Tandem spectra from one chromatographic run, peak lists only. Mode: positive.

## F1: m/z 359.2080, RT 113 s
79.058(9)
97.080(82)
103.058(62)
107.053(13)
109.081(14)
130.070(18)
211.151(100)
212.155(15)
245.137(27)
359.207(89)

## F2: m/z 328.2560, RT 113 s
74.064(49)
79.056(16)
81.074(16)
84.049(17)
91.058(15)
102.060(76)
120.071(63)
209.880(100)
210.879(17)
227.893(51)

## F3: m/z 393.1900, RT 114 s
79.057(12)
97.081(37)
103.059(65)
107.054(19)
109.080(8)
131.053(12)
153.071(11)
245.136(100)
246.142(12)
393.192(67)

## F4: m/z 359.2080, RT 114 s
79.060(11)
97.080(64)
103.057(57)
107.052(22)
109.079(16)
130.070(18)
211.151(100)
212.154(11)
245.139(26)
359.206(93)

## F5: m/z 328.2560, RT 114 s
74.064(44)
81.074(14)
93.075(11)
95.089(19)
102.059(38)
120.070(37)
209.878(100)
210.880(14)
227.892(34)
245.902(19)

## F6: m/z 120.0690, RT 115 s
51.026(7)
65.046(6)
77.044(100)
91.058(34)
102.052(5)
103.055(27)
104.063(20)
105.017(13)
107.073(7)

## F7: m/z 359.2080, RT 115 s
97.080(56)
103.058(57)
107.052(17)
109.081(9)
130.070(19)
153.071(11)
211.150(100)
212.150(11)
245.138(22)
359.206(72)

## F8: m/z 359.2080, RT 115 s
79.058(13)
97.081(58)
103.057(51)
107.053(16)
109.082(14)
130.072(19)
153.069(12)
211.151(100)
245.135(25)
359.208(85)

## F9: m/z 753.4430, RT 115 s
70.068(41)
84.047(44)
102.059(35)
115.091(69)
136.079(100)
141.107(14)
185.136(16)
226.127(44)
231.102(13)
249.167(14)

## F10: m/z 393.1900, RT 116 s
79.058(10)
97.080(38)
103.058(62)
107.054(18)
109.081(11)
131.055(15)
153.072(10)
245.136(100)
246.139(9)
393.191(65)

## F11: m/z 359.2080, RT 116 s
79.059(15)
97.081(80)
103.058(71)
107.053(22)
109.080(16)
130.070(36)
131.054(17)
211.151(100)
245.134(22)
359.205(86)

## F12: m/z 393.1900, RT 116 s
79.058(14)
97.080(40)
103.058(63)
107.054(23)
110.083(8)
131.054(14)
153.071(9)
245.136(100)
246.137(16)
393.191(80)

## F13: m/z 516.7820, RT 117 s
84.050(14)
91.059(18)
107.053(19)
116.074(15)
119.053(35)
126.062(14)
136.080(100)
188.078(27)
198.229(24)
212.244(68)

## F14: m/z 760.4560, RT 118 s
70.069(34)
84.048(42)
102.059(54)
115.091(100)
136.080(76)
198.131(26)
226.126(95)
247.115(19)
249.168(30)
389.189(20)

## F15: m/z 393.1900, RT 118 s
79.059(13)
97.080(45)
103.059(76)
107.054(21)
109.081(11)
131.055(13)
153.074(11)
245.137(100)
246.141(12)
393.191(63)

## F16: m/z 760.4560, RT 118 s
70.069(46)
84.049(41)
102.059(43)
115.091(100)
136.081(85)
169.139(22)
198.132(23)
226.126(89)
249.168(25)
389.196(21)

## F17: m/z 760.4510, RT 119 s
70.068(32)
84.048(27)
102.059(26)
115.091(100)
136.080(64)
198.131(18)
226.126(77)
247.114(21)
249.168(21)
282.286(19)

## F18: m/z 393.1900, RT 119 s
79.057(16)
97.079(46)
103.059(71)
107.054(33)
109.081(10)
131.055(12)
153.069(14)
245.136(100)
246.141(18)
393.189(73)

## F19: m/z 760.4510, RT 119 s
70.070(31)
84.048(28)
102.059(46)
115.091(100)
136.080(73)
169.140(20)
198.130(23)
226.126(93)
249.167(26)
282.287(19)

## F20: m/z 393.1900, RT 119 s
79.058(14)
97.080(46)
103.058(81)
107.054(22)
109.080(15)
131.054(18)
153.069(10)
245.135(100)
246.137(19)
393.193(64)

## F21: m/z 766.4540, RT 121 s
70.068(13)
115.090(17)
136.081(29)
140.112(52)
141.112(7)
185.135(100)
186.139(8)
226.126(17)
296.169(7)
548.415(12)

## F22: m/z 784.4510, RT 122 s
70.070(25)
84.049(26)
102.059(66)
136.081(35)
140.113(86)
185.134(100)
186.137(15)
226.127(20)
482.242(18)
646.374(18)

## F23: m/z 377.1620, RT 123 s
87.031(21)
91.059(8)
97.081(41)
103.058(30)
107.054(9)
131.054(11)
133.038(28)
229.110(8)
245.137(100)
246.142(12)

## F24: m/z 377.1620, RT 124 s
79.058(5)
87.031(16)
97.080(50)
103.058(38)
107.054(9)
131.053(9)
133.037(45)
153.068(5)
245.137(100)
246.140(11)

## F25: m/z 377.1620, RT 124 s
87.031(18)
97.080(52)
103.058(27)
107.053(9)
131.054(8)
133.037(28)
229.109(7)
245.135(100)
246.139(13)
279.218(6)

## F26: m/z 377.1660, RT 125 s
87.031(9)
97.080(37)
103.058(34)
107.052(12)
131.053(10)
133.038(38)
153.072(7)
245.136(100)
246.139(8)
377.166(13)

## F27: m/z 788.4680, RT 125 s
70.070(10)
86.099(9)
102.059(10)
115.091(25)
136.080(31)
140.113(29)
185.135(100)
186.137(9)
226.127(24)
296.170(12)

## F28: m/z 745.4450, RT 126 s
70.069(32)
84.049(29)
86.101(29)
102.058(25)
115.091(100)
136.080(78)
226.127(59)
247.116(28)
249.165(39)
389.199(22)

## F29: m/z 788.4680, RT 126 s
70.068(11)
84.047(10)
115.090(12)
136.081(40)
140.113(34)
185.135(100)
186.139(10)
226.126(17)
247.114(10)
296.170(8)

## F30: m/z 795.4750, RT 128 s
70.069(23)
86.100(10)
115.090(23)
136.080(33)
140.111(42)
185.135(100)
198.130(9)
226.126(34)
247.118(10)
296.172(9)

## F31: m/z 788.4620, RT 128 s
70.069(13)
84.047(10)
86.100(10)
115.091(20)
136.080(15)
140.111(44)
185.133(100)
226.124(13)
250.167(10)
296.167(8)

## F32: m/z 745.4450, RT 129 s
70.068(47)
84.049(24)
86.101(24)
102.059(26)
115.091(100)
136.080(63)
169.138(18)
198.127(18)
226.122(71)
249.168(23)

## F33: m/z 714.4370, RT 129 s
70.069(21)
84.050(50)
86.100(45)
102.059(42)
115.091(100)
136.078(18)
226.124(49)
249.166(17)
302.143(18)
398.302(21)

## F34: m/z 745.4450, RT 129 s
70.070(33)
84.047(42)
86.100(20)
102.059(28)
115.091(100)
136.080(68)
198.133(16)
226.125(83)
247.115(23)
249.168(34)

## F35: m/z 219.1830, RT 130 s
91.059(100)
105.074(60)
117.075(34)
119.090(37)
129.073(36)
131.088(43)
133.105(45)
145.106(37)
173.104(39)
203.151(53)

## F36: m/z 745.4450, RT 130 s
70.068(53)
84.049(36)
86.101(17)
102.058(45)
115.091(100)
136.081(73)
203.113(18)
226.124(82)
249.167(42)
620.323(18)

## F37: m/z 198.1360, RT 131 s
91.058(100)
115.056(23)
128.066(11)
138.953(23)
152.069(10)
154.072(18)
155.081(11)
156.975(16)
167.071(11)
182.061(8)

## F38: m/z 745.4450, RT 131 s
70.069(55)
84.048(38)
86.101(28)
102.058(33)
115.091(100)
136.080(77)
226.125(99)
231.107(25)
247.114(30)
249.169(52)

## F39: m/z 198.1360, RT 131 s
72.943(10)
78.988(10)
91.059(100)
96.970(11)
120.956(15)
128.065(25)
138.956(56)
152.067(13)
168.084(17)
183.069(35)

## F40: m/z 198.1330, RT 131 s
72.939(16)
91.056(100)
117.066(28)
127.060(35)
138.957(64)
140.955(21)
140.977(14)
152.067(16)
154.080(16)
156.970(29)

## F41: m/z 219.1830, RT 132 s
77.042(40)
91.060(100)
105.074(77)
115.057(34)
117.072(45)
119.092(75)
121.106(52)
133.106(51)
145.107(37)
203.150(75)

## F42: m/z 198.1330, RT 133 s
72.943(9)
78.987(9)
91.059(100)
96.967(9)
128.055(13)
138.959(36)
149.102(28)
154.065(27)
156.971(35)
181.084(9)

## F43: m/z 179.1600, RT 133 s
80.979(5)
94.069(23)
98.988(4)
108.086(5)
121.080(16)
135.097(69)
136.104(100)
137.110(29)
149.113(10)
179.160(11)

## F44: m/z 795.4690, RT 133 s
70.069(18)
84.048(16)
102.058(12)
115.092(24)
136.079(25)
140.111(51)
185.135(100)
186.141(12)
226.125(40)
296.164(12)

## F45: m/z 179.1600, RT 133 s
94.070(26)
95.068(4)
98.992(4)
121.080(17)
122.089(6)
135.096(84)
136.104(100)
137.110(29)
149.111(12)
179.160(7)

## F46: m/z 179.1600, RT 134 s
80.977(12)
94.070(20)
96.084(8)
108.084(8)
121.080(21)
135.097(57)
136.104(100)
137.112(16)
149.112(13)
179.162(8)

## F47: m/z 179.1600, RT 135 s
80.051(15)
80.979(18)
81.061(11)
94.069(11)
98.988(31)
108.085(16)
121.083(30)
135.097(69)
136.104(100)
137.110(36)

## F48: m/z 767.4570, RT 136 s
70.068(36)
86.100(21)
102.059(31)
115.091(100)
136.081(85)
185.135(34)
226.125(58)
227.124(19)
231.105(20)
523.269(23)

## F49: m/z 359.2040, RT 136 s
97.080(90)
103.059(72)
104.060(20)
107.055(59)
109.083(35)
130.074(27)
131.052(25)
153.070(22)
211.152(100)
245.132(31)

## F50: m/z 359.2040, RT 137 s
79.057(12)
97.079(60)
103.057(31)
109.085(21)
110.087(14)
131.051(13)
211.150(100)
230.211(20)
245.135(21)
359.206(48)

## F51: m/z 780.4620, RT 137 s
70.068(22)
84.048(22)
115.092(37)
136.082(37)
140.112(59)
185.135(100)
186.140(13)
226.126(28)
296.169(13)
548.419(13)

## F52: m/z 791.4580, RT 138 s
84.048(67)
102.060(78)
136.079(42)
140.114(76)
185.134(100)
186.139(22)
198.127(20)
482.253(19)
595.330(24)
791.455(29)

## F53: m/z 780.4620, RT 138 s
70.068(17)
84.048(19)
115.088(30)
136.080(16)
140.112(51)
185.136(100)
186.137(15)
226.129(27)
246.136(10)
264.136(10)

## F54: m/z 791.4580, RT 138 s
136.082(24)
140.112(75)
185.135(100)
186.138(11)
226.128(16)
482.240(13)
557.275(21)
592.297(11)
595.336(20)
791.454(21)

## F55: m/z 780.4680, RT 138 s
70.068(23)
86.101(8)
115.091(19)
136.080(35)
140.112(45)
185.134(100)
198.130(8)
226.127(31)
296.168(10)
548.417(9)

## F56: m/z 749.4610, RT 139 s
70.068(31)
84.048(29)
86.100(23)
102.060(13)
115.090(33)
140.112(49)
185.135(100)
186.136(15)
226.124(28)
296.166(22)

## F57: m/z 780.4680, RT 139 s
70.070(17)
115.092(29)
136.081(23)
140.113(40)
185.135(100)
198.130(8)
226.125(34)
249.172(8)
548.419(10)
549.425(8)

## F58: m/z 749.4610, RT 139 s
70.069(20)
84.048(16)
86.101(29)
115.091(18)
139.133(11)
140.112(62)
185.134(100)
226.126(24)
296.166(20)
564.396(10)

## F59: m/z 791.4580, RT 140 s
115.092(14)
136.079(26)
140.112(100)
185.135(99)
226.126(15)
482.245(17)
557.269(20)
595.330(23)
759.403(15)
791.455(24)

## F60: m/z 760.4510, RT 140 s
84.049(68)
86.101(33)
102.059(100)
136.082(18)
140.112(100)
185.136(97)
226.123(26)
404.224(65)
517.327(48)
647.358(21)
